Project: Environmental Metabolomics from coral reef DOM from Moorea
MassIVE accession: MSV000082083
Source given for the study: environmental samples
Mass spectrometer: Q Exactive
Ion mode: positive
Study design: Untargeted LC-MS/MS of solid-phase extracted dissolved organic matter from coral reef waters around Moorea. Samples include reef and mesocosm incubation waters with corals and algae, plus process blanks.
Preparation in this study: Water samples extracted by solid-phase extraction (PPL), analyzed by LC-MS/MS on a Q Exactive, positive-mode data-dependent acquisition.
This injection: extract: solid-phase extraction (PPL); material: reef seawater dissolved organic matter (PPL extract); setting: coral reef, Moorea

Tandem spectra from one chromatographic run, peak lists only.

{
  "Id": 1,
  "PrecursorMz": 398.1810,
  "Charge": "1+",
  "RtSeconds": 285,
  "mass": [229.1226, 257.1173, 271.1330, 289.1435, 299.1277, 303.1226, 317.1387, 335.1494, 345.1334, 345.1705, 363.1067, 363.1444, 381.1551, 398.1831],
  "h": [20, 21, 33, 19, 35, 20, 56, 41, 56, 21, 20, 100, 64, 28]
}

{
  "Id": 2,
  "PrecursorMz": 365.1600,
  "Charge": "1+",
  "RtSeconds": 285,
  "mass": [171.1173, 199.1118, 227.1068, 241.1226, 255.1382, 259.1324, 283.1340, 301.1447, 319.1568, 329.1406, 333.1451, 347.1152, 347.1531, 365.1647],
  "h": [29, 31, 40, 30, 37, 34, 34, 58, 37, 45, 37, 32, 65, 100]
}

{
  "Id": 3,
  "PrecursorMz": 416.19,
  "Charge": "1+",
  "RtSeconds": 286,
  "mass": [257.1173, 289.1075, 299.1271, 303.1230, 317.1385, 321.1332, 335.1118, 335.1490, 345.1329, 353.1229, 353.1600, 363.1441, 381.1166, 381.1548],
  "h": [38, 43, 39, 45, 76, 39, 53, 87, 52, 38, 42, 100, 59, 98]
}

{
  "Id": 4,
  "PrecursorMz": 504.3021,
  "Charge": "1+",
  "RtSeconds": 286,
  "mass": [87.0442, 89.0599, 117.0548, 133.0861, 161.0811, 177.1125, 487.2703],
  "h": [5, 37, 100, 27, 11, 7, 4]
}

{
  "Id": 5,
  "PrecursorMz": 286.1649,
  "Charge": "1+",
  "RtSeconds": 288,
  "mass": [125.0599, 137.0599, 147.0806, 152.0708, 179.1070, 190.1229, 200.1069, 205.1228, 218.1179, 233.1177, 236.1285, 251.1281, 254.1389, 269.1383],
  "h": [5, 24, 5, 12, 3, 12, 4, 7, 5, 25, 100, 12, 71, 11]
}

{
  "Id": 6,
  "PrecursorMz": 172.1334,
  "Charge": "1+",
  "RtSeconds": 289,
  "mass": [79.0545, 81.0702, 95.0857, 97.1013, 98.0966, 105.0700, 109.1013, 120.0809, 122.0965, 123.0806, 130.0654, 140.1072, 172.1334],
  "h": [5, 24, 100, 4, 11, 3, 4, 4, 3, 42, 6, 13, 21]
}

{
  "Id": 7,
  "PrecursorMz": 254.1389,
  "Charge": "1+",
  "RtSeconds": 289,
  "mass": [101.1075, 147.0803, 152.0706, 176.1065, 190.1227, 194.0805, 200.1067, 208.1330, 218.1169, 222.0778, 222.1125, 236.1283, 237.1121, 254.1378],
  "h": [9, 5, 16, 5, 20, 8, 4, 5, 7, 6, 7, 100, 7, 56]
}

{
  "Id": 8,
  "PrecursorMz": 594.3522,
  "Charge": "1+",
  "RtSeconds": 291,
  "mass": [77.0056, 89.0599, 95.0160, 121.0317, 145.0682, 147.0474, 165.0580, 189.0942, 191.0737, 235.1000],
  "h": [18, 4, 53, 9, 21, 100, 10, 10, 27, 9]
}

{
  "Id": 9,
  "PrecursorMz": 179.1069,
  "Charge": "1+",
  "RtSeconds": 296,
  "mass": [91.0543, 93.0700, 95.0493, 105.0700, 107.0857, 119.0856, 121.0649, 133.0647, 133.1013, 137.0964, 151.1120, 161.0601, 161.0959, 179.1065],
  "h": [10, 11, 6, 17, 21, 14, 6, 7, 47, 7, 6, 6, 24, 100]
}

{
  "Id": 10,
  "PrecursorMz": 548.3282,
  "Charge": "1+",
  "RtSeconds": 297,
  "mass": [87.0442, 89.0599, 117.0547, 133.0861, 161.0811, 177.1125, 531.2997],
  "h": [7, 43, 100, 32, 12, 9, 3]
}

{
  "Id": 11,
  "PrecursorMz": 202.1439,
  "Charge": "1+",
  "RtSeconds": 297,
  "mass": [81.0701, 93.0700, 97.0650, 97.1012, 107.0856, 121.1013, 138.1279, 139.1119, 149.0964, 156.1386, 166.1228, 167.1070, 184.1335, 185.1174],
  "h": [8, 11, 6, 9, 8, 41, 17, 26, 12, 13, 7, 12, 100, 5]
}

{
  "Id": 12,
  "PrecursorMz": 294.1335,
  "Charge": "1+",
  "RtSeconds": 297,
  "mass": [87.0442, 105.0547, 150.0915, 155.0704, 173.0811, 191.0915, 258.1125, 259.1175, 276.1230, 276.2319, 294.1333],
  "h": [100, 37, 4, 33, 33, 22, 5, 5, 9, 5, 9]
}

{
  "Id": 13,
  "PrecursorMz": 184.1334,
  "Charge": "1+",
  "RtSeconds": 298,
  "mass": [79.0545, 81.0702, 93.0701, 95.0855, 97.0650, 97.1013, 121.1013, 138.1279, 139.1120, 142.0501, 149.0965, 156.1388, 166.1228, 184.1336],
  "h": [10, 18, 22, 10, 10, 20, 43, 31, 24, 11, 12, 12, 17, 100]
}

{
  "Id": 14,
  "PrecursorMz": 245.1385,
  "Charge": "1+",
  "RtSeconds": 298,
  "mass": [79.0545, 81.0701, 83.0857, 93.0700, 97.1013, 107.0857, 125.0962, 135.0805, 143.1069, 153.0912, 171.1018, 189.1124, 227.1281, 245.1386],
  "h": [10, 8, 22, 6, 78, 23, 100, 12, 6, 9, 17, 85, 40, 69]
}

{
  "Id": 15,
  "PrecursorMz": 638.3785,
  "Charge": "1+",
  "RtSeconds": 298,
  "mass": [77.0056, 89.0598, 95.0160, 121.0316, 145.0681, 147.0473, 165.0580, 189.0943, 191.0735, 235.0997],
  "h": [19, 5, 61, 9, 21, 100, 9, 10, 30, 10]
}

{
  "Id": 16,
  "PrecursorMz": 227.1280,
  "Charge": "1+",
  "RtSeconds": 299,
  "mass": [79.0545, 81.0701, 93.0699, 97.1013, 107.0857, 121.1013, 123.0805, 125.0963, 135.0806, 149.0964, 153.0913, 167.0706, 189.1125, 227.1280],
  "h": [10, 8, 12, 28, 23, 8, 9, 43, 18, 10, 8, 21, 25, 100]
}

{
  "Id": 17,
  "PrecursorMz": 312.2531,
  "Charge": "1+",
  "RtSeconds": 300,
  "mass": [112.1123, 124.0761, 126.0915, 168.1385, 186.1491, 249.1124, 276.2322, 277.1050, 277.1411, 294.1321, 294.2425, 295.1144, 295.1508, 312.2505],
  "h": [6, 6, 7, 21, 100, 6, 51, 7, 8, 10, 50, 10, 7, 20]
}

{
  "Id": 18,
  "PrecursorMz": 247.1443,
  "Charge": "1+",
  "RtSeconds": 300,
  "mass": [119.0856, 145.1004, 147.0556, 159.1164, 174.0917, 174.1279, 176.1072, 187.1121, 188.1071, 200.0943, 202.1229, 212.1075, 230.1179, 247.1453],
  "h": [3, 4, 7, 5, 14, 12, 4, 4, 4, 3, 100, 9, 30, 67]
}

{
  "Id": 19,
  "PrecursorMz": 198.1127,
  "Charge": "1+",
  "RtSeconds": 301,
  "mass": [124.0758, 138.0914, 152.1071, 166.0864, 180.1383, 198.1128],
  "h": [100, 20, 5, 13, 6, 39]
}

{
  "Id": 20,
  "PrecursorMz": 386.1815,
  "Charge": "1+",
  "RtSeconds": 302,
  "mass": [89.0599, 217.1228, 245.1174, 259.1332, 277.1436, 287.1280, 291.1233, 305.1384, 315.1225, 323.1493, 333.1334, 333.1702, 351.1443, 369.1558],
  "h": [26, 22, 23, 26, 22, 38, 30, 56, 24, 44, 64, 26, 100, 51]
}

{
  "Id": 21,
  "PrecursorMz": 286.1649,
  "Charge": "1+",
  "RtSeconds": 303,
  "mass": [119.0856, 147.0806, 165.0913, 175.0757, 193.0861, 211.0967, 225.1123, 250.1435, 251.1278, 268.1539, 269.1381],
  "h": [5, 50, 100, 4, 26, 31, 7, 3, 6, 3, 5]
}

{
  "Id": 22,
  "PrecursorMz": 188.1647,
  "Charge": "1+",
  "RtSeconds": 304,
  "mass": [81.0701, 83.0857, 93.0700, 95.0856, 97.0649, 107.0856, 109.1013, 111.0807, 111.1169, 128.0707, 135.1169, 146.0814, 153.1275, 170.1540],
  "h": [22, 22, 23, 22, 35, 36, 15, 16, 18, 16, 100, 13, 70, 19]
}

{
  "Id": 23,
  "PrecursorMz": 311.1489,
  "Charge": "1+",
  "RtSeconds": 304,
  "mass": [109.0649, 121.0649, 127.0755, 139.0754, 177.0914, 187.1119, 205.1227, 219.1384, 233.1175, 247.1331, 265.1439, 275.1277, 293.1380, 311.1479],
  "h": [20, 18, 48, 39, 21, 19, 19, 21, 100, 48, 35, 45, 55, 28]
}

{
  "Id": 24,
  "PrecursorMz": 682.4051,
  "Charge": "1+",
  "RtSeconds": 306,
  "mass": [77.0057, 89.0597, 95.0161, 117.0910, 121.0319, 145.0684, 147.0475, 165.0581, 189.0948, 191.0737, 235.0997],
  "h": [18, 6, 56, 3, 9, 20, 100, 8, 6, 31, 9]
}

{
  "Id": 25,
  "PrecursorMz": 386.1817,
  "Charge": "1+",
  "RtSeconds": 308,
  "mass": [245.1175, 259.1337, 273.1126, 277.1439, 287.1283, 291.1234, 305.1388, 315.1233, 323.1498, 333.1338, 333.1705, 337.1294, 351.1445, 369.1549],
  "h": [23, 26, 20, 19, 32, 25, 52, 19, 38, 53, 24, 18, 100, 43]
}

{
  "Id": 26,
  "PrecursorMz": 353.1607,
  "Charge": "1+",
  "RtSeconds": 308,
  "mass": [115.0391, 157.1016, 173.0965, 201.0912, 229.1221, 243.1380, 247.1322, 271.1332, 275.1286, 289.1436, 307.1543, 317.1388, 335.1507, 353.1602],
  "h": [76, 57, 45, 43, 61, 49, 67, 65, 46, 86, 48, 69, 100, 93]
}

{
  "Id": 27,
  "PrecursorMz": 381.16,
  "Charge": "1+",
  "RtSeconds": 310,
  "mass": [215.1075, 229.1229, 243.1378, 257.1178, 271.1333, 289.1440, 299.1283, 299.1644, 303.1243, 317.1391, 335.1501, 345.1340, 345.1713, 363.1457],
  "h": [64, 57, 58, 52, 83, 57, 65, 54, 53, 100, 54, 76, 53, 100]
}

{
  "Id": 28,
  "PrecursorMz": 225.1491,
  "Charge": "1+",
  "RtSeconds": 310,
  "mass": [85.0287, 99.0443, 107.0857, 109.0650, 121.1014, 123.0807, 123.1170, 125.0963, 149.0965, 151.0757, 167.1070, 183.1383, 207.1384, 225.1488],
  "h": [100, 30, 18, 12, 12, 16, 60, 9, 10, 11, 17, 12, 88, 28]
}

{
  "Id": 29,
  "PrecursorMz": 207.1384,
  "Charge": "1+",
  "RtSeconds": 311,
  "mass": [85.0286, 105.0702, 119.0857, 123.0807, 123.1170, 133.1014, 147.0807, 147.1171, 149.0965, 161.0600, 161.0964, 189.0912, 189.1277, 207.1385],
  "h": [85, 12, 18, 9, 36, 12, 18, 14, 17, 21, 23, 17, 100, 47]
}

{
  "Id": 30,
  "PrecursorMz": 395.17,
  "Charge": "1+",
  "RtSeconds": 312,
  "mass": [109.0650, 157.1017, 215.1072, 243.1381, 253.1235, 271.1335, 285.1489, 313.1438, 317.1397, 331.1548, 341.1391, 359.1497, 377.1627, 395.1716],
  "h": [39, 36, 36, 36, 34, 51, 34, 58, 47, 72, 37, 76, 74, 100]
}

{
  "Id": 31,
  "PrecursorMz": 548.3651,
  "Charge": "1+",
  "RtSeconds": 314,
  "mass": [81.0702, 87.0443, 89.0599, 99.0806, 131.0706, 133.0862, 143.1069, 177.1125, 187.1332, 195.1231, 231.1591, 239.1494, 283.1744, 531.3386],
  "h": [12, 16, 100, 36, 5, 76, 15, 22, 12, 4, 5, 7, 7, 29]
}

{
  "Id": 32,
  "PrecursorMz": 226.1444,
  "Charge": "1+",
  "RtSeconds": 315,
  "mass": [81.0702, 93.0701, 95.0857, 99.0443, 107.0859, 121.1014, 135.1170, 145.1015, 163.1121, 181.1228, 194.1181, 208.1329, 209.1176, 226.1445],
  "h": [14, 18, 27, 17, 24, 16, 59, 28, 100, 23, 12, 18, 13, 33]
}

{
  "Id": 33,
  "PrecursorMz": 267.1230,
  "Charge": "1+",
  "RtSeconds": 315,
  "mass": [95.0857, 97.0650, 109.0650, 125.0599, 127.0392, 137.0600, 153.0549, 175.1120, 189.0912, 203.1070, 221.1175, 231.1022, 249.1124, 267.1230],
  "h": [27, 66, 33, 30, 22, 29, 93, 32, 20, 35, 32, 31, 95, 100]
}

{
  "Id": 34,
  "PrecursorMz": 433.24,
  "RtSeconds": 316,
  "mass": [93.0701, 95.0491, 95.0858, 113.0599, 145.1017, 151.0760, 201.0914, 281.1509, 391.1949, 397.1663, 398.1526, 415.1400, 415.1812, 433.2411],
  "h": [5, 7, 6, 6, 5, 5, 5, 5, 7, 5, 6, 5, 5, 100]
}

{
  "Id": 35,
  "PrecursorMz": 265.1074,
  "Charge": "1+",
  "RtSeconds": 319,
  "mass": [143.0495, 145.1012, 149.0237, 159.1172, 161.0600, 189.0547, 205.1224, 207.0656, 219.1014, 219.1372, 247.0959, 247.1319, 265.1075],
  "h": [4, 3, 100, 3, 5, 4, 7, 29, 3, 4, 4, 3, 26]
}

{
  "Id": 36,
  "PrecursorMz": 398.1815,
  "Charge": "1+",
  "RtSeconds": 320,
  "mass": [229.1232, 271.1335, 289.1435, 299.1274, 299.1640, 303.1227, 317.1386, 321.1337, 335.1492, 345.1332, 345.1707, 363.1443, 363.1819, 381.1540],
  "h": [21, 32, 30, 31, 22, 23, 60, 22, 47, 51, 60, 100, 44, 68]
}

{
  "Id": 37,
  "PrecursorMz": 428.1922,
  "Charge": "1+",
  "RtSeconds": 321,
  "mass": [287.1282, 301.1437, 315.1226, 329.1387, 333.1333, 347.1494, 351.1450, 357.1330, 365.1615, 375.1439, 375.1823, 393.1543, 411.1670, 428.1932],
  "h": [36, 34, 30, 48, 30, 62, 26, 27, 40, 61, 28, 100, 57, 26]
}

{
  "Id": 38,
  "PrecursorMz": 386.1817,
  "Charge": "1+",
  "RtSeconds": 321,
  "mass": [89.0599, 231.1019, 245.1177, 259.1328, 273.1127, 277.1436, 287.1281, 291.1230, 305.1385, 323.1494, 333.1338, 337.1289, 351.1444, 369.1549],
  "h": [30, 21, 22, 30, 22, 21, 32, 29, 61, 39, 54, 24, 100, 42]
}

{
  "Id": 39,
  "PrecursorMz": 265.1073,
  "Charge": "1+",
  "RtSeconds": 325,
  "mass": [149.0237, 161.0603, 189.0550, 207.0655, 247.1329, 247.1817, 265.1068],
  "h": [100, 5, 3, 39, 3, 3, 18]
}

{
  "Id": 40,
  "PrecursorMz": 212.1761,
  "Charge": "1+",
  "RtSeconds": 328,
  "mass": [149.0965, 152.1437, 170.1543, 212.1763],
  "h": [4, 42, 100, 79]
}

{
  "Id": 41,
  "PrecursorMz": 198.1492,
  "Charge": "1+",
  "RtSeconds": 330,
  "mass": [109.1014, 110.0966, 137.0963, 138.0914, 152.1436, 170.1543, 180.1386, 198.1491],
  "h": [4, 6, 2, 3, 22, 3, 67, 100]
}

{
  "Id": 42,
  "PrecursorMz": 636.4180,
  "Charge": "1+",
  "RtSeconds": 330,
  "mass": [81.0701, 87.0443, 89.0599, 99.0807, 113.0963, 131.0710, 133.0862, 143.1071, 177.1126, 187.1331, 221.1388, 239.1492, 283.1765, 619.3931],
  "h": [10, 18, 100, 27, 4, 6, 82, 13, 19, 11, 4, 5, 5, 13]
}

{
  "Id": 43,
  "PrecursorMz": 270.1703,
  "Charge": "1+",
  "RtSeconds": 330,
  "mass": [149.0964, 164.1437, 192.1384, 202.1231, 220.1337, 224.1649, 238.1441, 252.1597, 270.1696],
  "h": [6, 5, 9, 3, 10, 4, 15, 100, 50]
}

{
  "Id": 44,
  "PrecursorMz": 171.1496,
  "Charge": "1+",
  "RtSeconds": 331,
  "mass": [83.0857, 89.0710, 171.1493],
  "h": [12, 77, 100]
}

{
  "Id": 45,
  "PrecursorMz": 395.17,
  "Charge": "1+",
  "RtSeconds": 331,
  "mass": [157.1016, 171.1175, 215.1073, 243.1380, 257.1176, 271.1335, 285.1487, 313.1434, 317.1394, 331.1545, 349.1670, 359.1495, 377.1597, 395.1710],
  "h": [37, 41, 37, 37, 40, 44, 42, 58, 38, 70, 36, 61, 83, 100]
}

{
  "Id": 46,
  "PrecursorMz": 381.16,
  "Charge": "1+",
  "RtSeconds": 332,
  "mass": [109.0649, 173.0963, 229.1227, 257.1179, 271.1336, 299.1276, 299.1642, 317.1389, 317.1757, 335.1493, 345.1329, 345.1707, 363.1414, 363.1873],
  "h": [59, 61, 68, 64, 63, 77, 59, 100, 62, 62, 63, 66, 100, 67]
}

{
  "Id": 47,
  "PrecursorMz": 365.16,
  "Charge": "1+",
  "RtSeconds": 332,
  "mass": [119.0860, 145.1015, 157.1016, 241.1234, 255.1380, 259.1330, 283.1332, 287.1281, 301.1439, 319.1543, 329.1383, 347.1500, 347.1868, 365.1584],
  "h": [34, 35, 49, 38, 43, 41, 42, 41, 74, 48, 55, 78, 35, 100]
}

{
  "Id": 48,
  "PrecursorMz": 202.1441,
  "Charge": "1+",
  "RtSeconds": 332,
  "mass": [79.0544, 81.0700, 83.0856, 93.0699, 97.1011, 107.0855, 124.1121, 125.0960, 135.0803, 142.1226, 152.1069, 153.0910, 170.1174, 171.1014],
  "h": [9, 3, 12, 5, 42, 35, 11, 58, 29, 15, 12, 23, 100, 3]
}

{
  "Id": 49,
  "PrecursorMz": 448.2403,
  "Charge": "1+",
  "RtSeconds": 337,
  "mass": [77.0057, 89.0599, 95.0161, 121.0318, 145.0682, 147.0474, 165.0581, 169.0350, 189.0945, 191.0737, 193.0714, 195.0507, 233.1208, 321.1732],
  "h": [22, 6, 58, 5, 100, 45, 3, 6, 32, 9, 5, 13, 17, 26]
}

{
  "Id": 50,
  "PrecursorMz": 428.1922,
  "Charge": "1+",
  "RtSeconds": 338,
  "mass": [287.1285, 301.1437, 315.1227, 319.1548, 329.1388, 333.1336, 347.1495, 351.1444, 361.1288, 365.1606, 375.1442, 375.1819, 393.1536, 411.1643],
  "h": [32, 33, 33, 30, 49, 43, 68, 43, 28, 42, 65, 33, 100, 56]
}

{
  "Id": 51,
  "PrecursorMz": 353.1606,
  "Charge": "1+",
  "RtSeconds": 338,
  "mass": [145.1013, 173.0966, 215.1074, 229.1231, 243.1384, 247.1329, 257.1174, 261.1487, 271.1331, 289.1441, 307.1543, 317.1391, 335.1499, 353.1596],
  "h": [41, 41, 44, 46, 47, 39, 38, 37, 53, 73, 43, 100, 95, 94]
}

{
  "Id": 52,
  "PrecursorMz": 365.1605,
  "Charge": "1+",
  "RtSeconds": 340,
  "mass": [145.1014, 213.1278, 241.1233, 255.1386, 259.1320, 283.1336, 287.1288, 301.1439, 319.1546, 329.1385, 329.1752, 347.1505, 347.1866, 365.1587],
  "h": [35, 36, 40, 40, 39, 43, 36, 73, 60, 54, 39, 86, 43, 100]
}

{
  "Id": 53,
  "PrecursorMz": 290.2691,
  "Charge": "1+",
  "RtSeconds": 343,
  "mass": [83.0858, 133.1014, 163.0757, 177.0912, 195.1021, 209.1175, 213.1120, 223.0973, 223.1331, 241.1080, 241.1437, 255.1224, 258.1123, 290.2726],
  "h": [9, 6, 6, 6, 11, 8, 9, 9, 7, 11, 6, 13, 8, 100]
}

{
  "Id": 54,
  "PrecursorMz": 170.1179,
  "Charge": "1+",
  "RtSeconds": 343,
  "mass": [82.0290, 87.0806, 93.0700, 95.0856, 97.1014, 99.0315, 107.0857, 109.1012, 110.1046, 114.0551, 125.0962, 138.0915, 153.0912, 170.1178],
  "h": [5, 8, 8, 18, 3, 6, 3, 3, 8, 18, 6, 12, 33, 100]
}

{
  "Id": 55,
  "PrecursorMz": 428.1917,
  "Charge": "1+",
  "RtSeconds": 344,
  "mass": [114.0917, 287.1282, 301.1431, 315.1229, 329.1381, 329.1749, 333.1330, 347.1490, 365.1598, 375.1436, 375.1816, 393.1542, 393.1937, 411.1653],
  "h": [50, 36, 34, 38, 35, 31, 38, 60, 47, 58, 39, 100, 34, 48]
}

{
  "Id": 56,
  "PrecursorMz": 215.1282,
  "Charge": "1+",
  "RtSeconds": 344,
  "mass": [95.0856, 97.0649, 103.0391, 123.0805, 141.0911, 159.1018, 215.1281],
  "h": [100, 3, 24, 4, 7, 16, 21]
}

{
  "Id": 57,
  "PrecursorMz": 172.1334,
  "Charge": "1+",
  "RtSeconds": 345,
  "mass": [81.0700, 83.0856, 91.0542, 95.0855, 109.1011, 111.0802, 119.0854, 137.0960, 155.1066],
  "h": [5, 5, 3, 7, 100, 4, 8, 6, 14]
}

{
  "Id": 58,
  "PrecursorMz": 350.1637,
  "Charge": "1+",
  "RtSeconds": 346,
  "mass": [81.0701, 84.0446, 95.0856, 102.0551, 123.0806, 136.0429, 144.0657, 146.0272, 155.1068, 176.0378, 178.0535, 181.0684, 240.1055, 272.1315],
  "h": [11, 16, 17, 7, 39, 11, 100, 6, 11, 11, 13, 5, 4, 5]
}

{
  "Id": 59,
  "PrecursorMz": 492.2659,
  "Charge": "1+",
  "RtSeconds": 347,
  "mass": [77.0056, 89.0597, 95.0160, 121.0317, 145.0681, 147.0474, 165.0579, 169.0348, 189.0942, 191.0737, 195.0506, 233.1201, 235.0994, 365.1999],
  "h": [17, 6, 54, 8, 47, 100, 10, 5, 27, 16, 21, 6, 11, 14]
}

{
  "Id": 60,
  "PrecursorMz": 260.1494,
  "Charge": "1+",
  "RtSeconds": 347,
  "mass": [119.0856, 147.0806, 165.0912, 175.0756, 193.0861, 211.0967, 225.1125],
  "h": [4, 41, 100, 3, 30, 35, 16]
}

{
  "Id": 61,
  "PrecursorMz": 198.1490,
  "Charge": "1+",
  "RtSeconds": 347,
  "mass": [79.0545, 81.0701, 83.0858, 93.0700, 95.0856, 97.0649, 107.0856, 111.1169, 135.1169, 152.1436, 153.1275, 170.1541, 180.1384, 198.1490],
  "h": [14, 18, 13, 30, 16, 23, 35, 14, 89, 83, 38, 18, 13, 100]
}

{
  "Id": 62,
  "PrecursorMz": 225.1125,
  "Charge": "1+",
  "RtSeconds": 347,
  "mass": [91.0542, 109.1013, 119.0856, 137.0598, 147.0805, 165.0912, 193.0861, 211.0967],
  "h": [3, 4, 14, 5, 90, 100, 6, 5]
}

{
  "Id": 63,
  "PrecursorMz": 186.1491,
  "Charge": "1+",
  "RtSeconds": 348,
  "mass": [79.0545, 81.0701, 91.0543, 93.0700, 95.0856, 100.0758, 109.1013, 112.1122, 119.0857, 134.0965, 136.1122, 137.0962, 154.1228, 186.1490],
  "h": [4, 6, 25, 23, 78, 4, 83, 6, 54, 16, 9, 100, 35, 99]
}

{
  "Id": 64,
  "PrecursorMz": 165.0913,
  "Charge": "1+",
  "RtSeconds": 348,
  "mass": [91.0544, 93.0700, 95.0857, 105.0700, 109.1014, 117.0698, 119.0857, 121.1013, 123.0806, 137.0600, 137.0962, 147.0806, 165.0912],
  "h": [14, 4, 4, 7, 5, 3, 43, 4, 6, 4, 6, 100, 48]
}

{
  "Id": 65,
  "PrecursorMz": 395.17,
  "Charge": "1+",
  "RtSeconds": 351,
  "mass": [93.0699, 107.0856, 243.1382, 271.1331, 285.1488, 299.1276, 313.1435, 317.1387, 331.1546, 334.2377, 349.1614, 359.1492, 377.1584, 395.1694],
  "h": [33, 35, 32, 46, 33, 32, 46, 30, 51, 52, 36, 54, 63, 100]
}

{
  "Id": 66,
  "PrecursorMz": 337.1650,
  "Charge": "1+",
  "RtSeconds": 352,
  "mass": [145.1015, 157.1013, 171.1169, 185.1330, 213.1276, 231.1387, 245.1538, 255.1379, 259.1335, 273.1489, 291.1593, 301.1434, 319.1545, 337.1646],
  "h": [34, 30, 33, 31, 41, 36, 34, 34, 46, 56, 43, 53, 81, 100]
}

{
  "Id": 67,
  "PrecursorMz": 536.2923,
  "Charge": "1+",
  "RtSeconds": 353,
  "mass": [77.0056, 89.0598, 95.0160, 121.0317, 145.0681, 147.0473, 165.0580, 169.0349, 189.0943, 191.0736, 195.0506, 221.0663, 235.0997, 409.2258],
  "h": [16, 6, 45, 8, 22, 100, 8, 8, 11, 26, 29, 6, 5, 5]
}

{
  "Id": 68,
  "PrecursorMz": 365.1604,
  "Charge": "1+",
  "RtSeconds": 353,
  "mass": [109.0650, 157.1014, 171.1174, 185.0962, 255.1387, 259.1333, 287.1279, 301.1434, 319.1545, 329.1383, 329.1754, 347.1497, 347.1869, 365.1599],
  "h": [29, 30, 32, 28, 34, 31, 28, 52, 38, 42, 28, 57, 33, 100]
}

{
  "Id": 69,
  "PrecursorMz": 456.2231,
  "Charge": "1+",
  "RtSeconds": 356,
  "mass": [109.0649, 297.1479, 315.1585, 329.1380, 343.1546, 357.1697, 375.1393, 375.1844, 385.1635, 393.1483, 403.1775, 421.1464, 421.1953, 439.1483],
  "h": [43, 52, 45, 46, 60, 62, 54, 69, 59, 48, 96, 85, 100, 50]
}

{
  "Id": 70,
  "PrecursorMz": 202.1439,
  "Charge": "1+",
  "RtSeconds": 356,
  "mass": [86.0966, 128.1071, 149.1327, 160.1334, 170.1177, 202.1435],
  "h": [100, 77, 3, 26, 88, 3]
}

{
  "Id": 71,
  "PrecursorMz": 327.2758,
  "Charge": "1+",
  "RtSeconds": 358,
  "mass": [97.0648, 107.0855, 133.1015, 152.1436, 153.1276, 161.0961, 170.1541, 212.1763, 222.1859, 239.2117, 240.1961, 249.1118, 282.2184, 327.2755],
  "h": [4, 4, 4, 12, 6, 4, 10, 5, 4, 9, 26, 5, 5, 100]
}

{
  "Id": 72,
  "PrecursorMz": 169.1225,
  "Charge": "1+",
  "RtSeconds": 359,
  "mass": [81.0701, 91.0543, 93.0700, 105.0700, 107.0856, 109.1013, 111.0805, 123.1169, 133.1013, 151.1119],
  "h": [8, 11, 100, 16, 11, 5, 18, 7, 46, 11]
}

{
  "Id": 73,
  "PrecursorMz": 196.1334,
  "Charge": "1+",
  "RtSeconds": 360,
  "mass": [150.0914, 150.1278, 178.1228, 196.1333],
  "h": [11, 3, 100, 87]
}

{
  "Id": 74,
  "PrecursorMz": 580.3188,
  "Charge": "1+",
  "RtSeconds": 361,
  "mass": [77.0056, 89.0598, 95.0160, 121.0317, 145.0681, 147.0474, 165.0578, 169.0347, 189.0938, 191.0734, 195.0505, 221.0658, 235.0997, 453.2517],
  "h": [17, 8, 43, 9, 18, 100, 11, 10, 9, 29, 35, 10, 8, 5]
}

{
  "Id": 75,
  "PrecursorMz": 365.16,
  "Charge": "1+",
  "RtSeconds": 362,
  "mass": [107.0856, 133.1015, 157.1013, 213.1269, 255.1386, 287.1287, 301.1437, 301.1802, 319.1544, 329.1386, 329.1756, 347.1492, 347.1866, 365.1584],
  "h": [26, 24, 26, 24, 23, 25, 39, 26, 36, 32, 33, 53, 34, 100]
}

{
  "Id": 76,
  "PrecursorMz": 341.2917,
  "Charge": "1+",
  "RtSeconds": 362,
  "mass": [83.0494, 107.0856, 154.1593, 189.0910, 203.1072, 217.1226, 245.1170, 254.2118, 263.1268, 277.1432, 279.2067, 305.1382, 323.1495, 341.2913],
  "h": [24, 14, 16, 14, 14, 14, 17, 24, 18, 15, 17, 14, 16, 100]
}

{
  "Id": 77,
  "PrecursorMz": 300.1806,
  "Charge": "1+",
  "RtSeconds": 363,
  "mass": [147.0806, 152.0708, 176.1071, 179.1072, 190.1228, 200.1074, 218.1177, 250.1440, 265.1435, 268.1544, 282.2064],
  "h": [4, 10, 5, 4, 14, 4, 6, 100, 5, 55, 6]
}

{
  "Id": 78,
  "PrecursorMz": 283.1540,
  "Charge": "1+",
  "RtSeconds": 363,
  "mass": [81.0701, 93.0700, 95.0856, 107.0857, 119.0857, 121.1014, 135.1169, 145.1014, 163.1120, 181.1225, 205.1226, 227.1282, 265.1428, 283.1529],
  "h": [14, 22, 25, 25, 20, 19, 57, 34, 89, 18, 15, 100, 20, 43]
}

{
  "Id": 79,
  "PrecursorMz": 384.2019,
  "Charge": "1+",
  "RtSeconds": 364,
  "mass": [229.1585, 231.1747, 243.1384, 257.1543, 285.1487, 289.1432, 303.1593, 321.1700, 331.1542, 349.1277, 349.1651, 367.1381, 367.1761, 384.2058],
  "h": [27, 24, 36, 23, 31, 24, 84, 90, 80, 32, 100, 27, 38, 26]
}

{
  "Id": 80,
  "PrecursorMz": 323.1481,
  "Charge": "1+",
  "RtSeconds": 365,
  "mass": [109.0649, 145.1013, 157.1015, 203.1066, 217.1221, 231.1379, 245.1171, 259.1330, 277.1435, 287.1277, 287.1640, 305.1379, 305.1748, 323.1477],
  "h": [19, 20, 21, 21, 22, 23, 25, 31, 28, 21, 23, 36, 26, 100]
}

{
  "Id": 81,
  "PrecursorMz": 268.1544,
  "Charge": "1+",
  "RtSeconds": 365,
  "mass": [147.0806, 152.0708, 176.1071, 190.1228, 200.1071, 218.1178, 250.1439, 251.1277, 268.1540],
  "h": [6, 13, 7, 22, 6, 7, 100, 3, 26]
}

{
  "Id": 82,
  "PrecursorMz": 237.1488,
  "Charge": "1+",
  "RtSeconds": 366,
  "mass": [93.0700, 109.0650, 121.0649, 131.0857, 133.1013, 135.0805, 137.0599, 139.0754, 159.1171, 163.0755, 177.1275, 181.0861, 219.1382, 237.1487],
  "h": [4, 5, 6, 5, 4, 6, 5, 4, 29, 10, 9, 16, 10, 100]
}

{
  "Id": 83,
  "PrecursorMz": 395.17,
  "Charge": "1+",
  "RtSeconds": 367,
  "mass": [107.0857, 119.0856, 215.1072, 229.1228, 257.1170, 271.1332, 285.1488, 299.1281, 313.1433, 317.1385, 331.1545, 359.1479, 377.1574, 395.1698],
  "h": [34, 40, 32, 35, 32, 40, 36, 39, 42, 33, 51, 40, 67, 100]
}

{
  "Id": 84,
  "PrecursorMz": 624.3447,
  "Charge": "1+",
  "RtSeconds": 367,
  "mass": [77.0056, 89.0599, 95.0161, 121.0317, 133.1014, 145.0680, 147.0474, 165.0577, 169.0351, 189.0942, 191.0736, 195.0506, 221.0664, 235.1002],
  "h": [18, 10, 38, 7, 4, 21, 100, 7, 12, 14, 33, 45, 11, 10]
}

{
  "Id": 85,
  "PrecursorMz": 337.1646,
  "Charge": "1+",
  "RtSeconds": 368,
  "mass": [107.0856, 145.1013, 149.0963, 157.1014, 217.1228, 231.1380, 245.1542, 259.1329, 273.1484, 277.1174, 291.1594, 301.1434, 319.1543, 337.1645],
  "h": [33, 30, 31, 30, 31, 30, 32, 31, 52, 57, 33, 45, 63, 100]
}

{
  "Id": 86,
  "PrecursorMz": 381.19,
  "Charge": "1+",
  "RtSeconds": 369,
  "mass": [171.1168, 173.0963, 215.1073, 229.1228, 257.1176, 257.1532, 299.1642, 317.1389, 317.1754, 345.1325, 345.1706, 363.1429, 363.1810, 381.1910],
  "h": [52, 49, 54, 61, 50, 50, 71, 52, 65, 49, 84, 56, 100, 96]
}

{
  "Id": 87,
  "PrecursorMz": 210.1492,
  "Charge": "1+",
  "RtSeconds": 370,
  "mass": [81.0700, 136.0758, 138.0914, 140.0707, 149.0837, 150.0915, 154.0859, 164.1432, 182.1543, 192.1384, 210.1491],
  "h": [3, 11, 3, 3, 6, 45, 7, 5, 8, 96, 100]
}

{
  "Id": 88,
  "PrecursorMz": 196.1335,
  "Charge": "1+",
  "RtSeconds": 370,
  "mass": [150.0915, 150.1278, 164.1071, 178.1228, 196.1334],
  "h": [10, 4, 6, 100, 76]
}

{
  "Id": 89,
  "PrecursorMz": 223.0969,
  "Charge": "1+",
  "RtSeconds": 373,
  "mass": [91.0543, 93.0700, 105.0700, 107.0857, 119.0856, 135.0806, 139.0755, 147.0805, 159.1171, 163.0756, 163.1117, 177.1274, 191.0704, 205.1227],
  "h": [7, 7, 7, 59, 8, 88, 8, 6, 6, 100, 7, 5, 10, 7]
}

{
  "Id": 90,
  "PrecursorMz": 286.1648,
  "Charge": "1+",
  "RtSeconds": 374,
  "mass": [95.0491, 123.0805, 149.0959, 169.0863, 191.1071, 205.1226, 209.1176, 219.1022, 223.1324, 233.1169, 237.1127, 251.1283, 254.1382, 269.1385],
  "h": [21, 29, 22, 39, 43, 41, 28, 32, 33, 28, 33, 66, 60, 100]
}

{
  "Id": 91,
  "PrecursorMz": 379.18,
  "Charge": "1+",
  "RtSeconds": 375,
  "mass": [109.0651, 157.1012, 171.1166, 255.1381, 269.1538, 273.1493, 283.1329, 297.1484, 301.1435, 315.1589, 333.1700, 343.1540, 361.1653, 379.1747],
  "h": [29, 30, 28, 40, 35, 31, 36, 42, 35, 60, 35, 57, 63, 100]
}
